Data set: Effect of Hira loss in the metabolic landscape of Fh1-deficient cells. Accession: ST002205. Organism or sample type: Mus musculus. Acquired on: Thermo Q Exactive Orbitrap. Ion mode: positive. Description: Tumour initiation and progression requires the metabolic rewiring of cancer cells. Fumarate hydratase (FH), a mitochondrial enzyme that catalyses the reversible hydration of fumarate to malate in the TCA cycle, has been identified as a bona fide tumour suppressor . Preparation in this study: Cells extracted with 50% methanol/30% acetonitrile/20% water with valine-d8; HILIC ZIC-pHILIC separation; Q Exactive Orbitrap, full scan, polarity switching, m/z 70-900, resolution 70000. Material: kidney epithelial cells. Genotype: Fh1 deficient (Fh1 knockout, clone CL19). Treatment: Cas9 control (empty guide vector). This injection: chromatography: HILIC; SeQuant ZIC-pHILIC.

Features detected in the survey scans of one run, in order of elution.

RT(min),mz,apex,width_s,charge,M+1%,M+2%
6.25,114.091,1.3e6,49,-,-,-
6.25,246.133,3.1e5,58,-,-,-
6.25,288.225,1.9e5,6,-,-,-
6.27,611.184,5.2e5,35,-,-,-
6.27,146.027,2.1e5,12,-,-,-
6.29,98.984,3.7e5,15,-,-,-
6.29,101.060,2.9e5,50,-,-,-
6.29,253.179,2.0e5,21,-,-,-
6.31,160.133,8.3e5,15,-,-,-
6.31,102.074,7.8e5,62,-,-,-
6.31,113.090,4.2e5,145,-,-,-
6.31,112.076,2.7e5,30,-,-,-
6.31,212.074,2.2e5,16,-,-,-
6.31,206.140,2.1e5,14,-,-,-
6.31,137.115,1.9e5,5,-,-,-
6.33,210.170,2.2e5,35,-,-,-
6.35,180.102,2.8e5,51,-,-,-
6.36,360.047,2.1e5,21,-,-,-
6.40,405.199,4.3e5,36,-,-,-
6.44,382.200,1.1e6,42,-,-,-
6.44,203.103,1.1e6,29,-,-,-
6.44,244.129,7.1e5,34,1,15,-
6.44,232.117,3.8e5,46,-,-,-
6.44,414.190,3.4e5,30,-,-,-
6.46,146.081,2.3e6,19,1,7,-
6.46,88.076,1.9e6,33,-,-,-
6.46,190.107,1.0e6,193,-,-,-
6.46,486.280,4.0e5,23,-,-,-
6.46,248.124,3.1e5,25,-,-,-
6.46,372.065,2.6e5,25,-,-,-
6.46,385.196,2.1e5,27,-,-,-
6.48,315.158,2.1e6,36,1,13,-
6.48,142.086,6.2e5,176,-,-,-
6.48,98.984,4.0e5,11,-,-,-
6.48,177.054,3.2e5,61,-,-,-
6.48,285.180,2.8e5,40,-,-,-
6.48,345.168,2.5e5,18,-,-,-
6.50,374.062,3.1e5,16,-,-,-
6.50,229.154,1.9e5,22,-,-,-
6.52,414.259,4.6e5,33,-,-,-
6.52,284.196,2.3e5,20,-,-,-
6.54,123.055,2.2e6,34,-,-,-
6.54,98.984,4.3e5,30,-,-,-
6.54,230.140,3.6e5,78,-,-,-
6.54,212.112,3.1e5,9,-,-,-
6.54,383.204,2.0e5,22,-,-,-
6.54,358.050,2.0e5,20,-,-,-
6.58,190.050,2.6e5,47,-,-,-
6.58,169.097,2.5e5,47,-,-,-
6.58,183.101,2.0e5,26,-,-,-
6.60,136.076,8.7e5,48,-,-,-
6.60,218.102,3.1e5,40,-,-,-
6.60,401.194,1.9e5,18,-,-,-
6.62,271.165,2.8e5,36,-,-,-
6.64,405.172,2.3e5,20,-,-,-
6.64,205.037,2.0e5,23,-,-,-
6.66,122.081,1.8e6,21,-,-,-
6.66,270.148,7.0e5,17,-,-,-
6.66,205.143,4.1e5,82,-,-,-
6.66,229.118,3.1e5,44,-,-,-
6.66,258.153,3.1e5,23,-,-,-
6.68,323.174,1.0e6,23,-,-,-
6.68,276.195,6.3e5,62,-,-,-
6.70,333.168,2.0e6,14,1,10,-
6.70,171.096,6.5e5,76,-,-,-
6.70,656.251,5.1e5,23,1,29,-
6.70,381.179,3.0e5,34,-,-,-
6.70,250.988,2.9e5,32,-,-,-
6.70,366.210,2.1e5,27,-,-,-
6.70,370.185,1.9e5,9,-,-,-
6.72,289.139,2.5e5,65,-,-,-
6.72,198.185,2.2e5,37,-,-,-
6.73,578.273,2.4e5,41,-,-,-
6.73,244.190,2.1e5,17,-,-,-
6.75,228.195,2.5e5,46,-,-,-
6.75,447.159,2.5e5,15,-,-,-
6.75,191.128,2.3e5,40,-,-,-
6.77,88.076,1.4e6,5,-,-,-
6.79,332.185,5.0e5,85,-,-,-
6.79,248.169,2.6e5,31,-,-,-
6.79,109.076,2.6e5,68,-,-,-
6.81,98.984,4.1e5,30,-,-,-
6.81,339.158,3.8e5,16,-,-,-
6.81,190.097,3.4e5,80,-,-,-
6.81,336.147,3.1e5,22,-,-,-
6.81,117.066,2.1e5,7,-,-,-
6.83,212.103,2.2e6,51,-,-,-
6.83,128.070,1.9e6,19,-,-,-
6.83,189.123,5.1e5,28,-,-,-
6.83,174.033,3.0e5,12,-,-,-
6.83,222.170,2.6e5,9,-,-,-
6.83,110.060,2.1e5,10,-,-,-
6.85,212.111,5.8e5,32,-,-,-
6.87,446.167,5.2e5,24,-,-,-
6.87,162.119,5.1e5,22,-,-,-
6.87,353.206,5.1e5,67,-,-,-
6.87,275.103,4.7e5,23,-,-,-
6.87,244.118,4.1e5,54,-,-,-
6.87,461.138,3.0e5,13,-,-,-
6.87,216.094,2.5e5,15,-,-,-
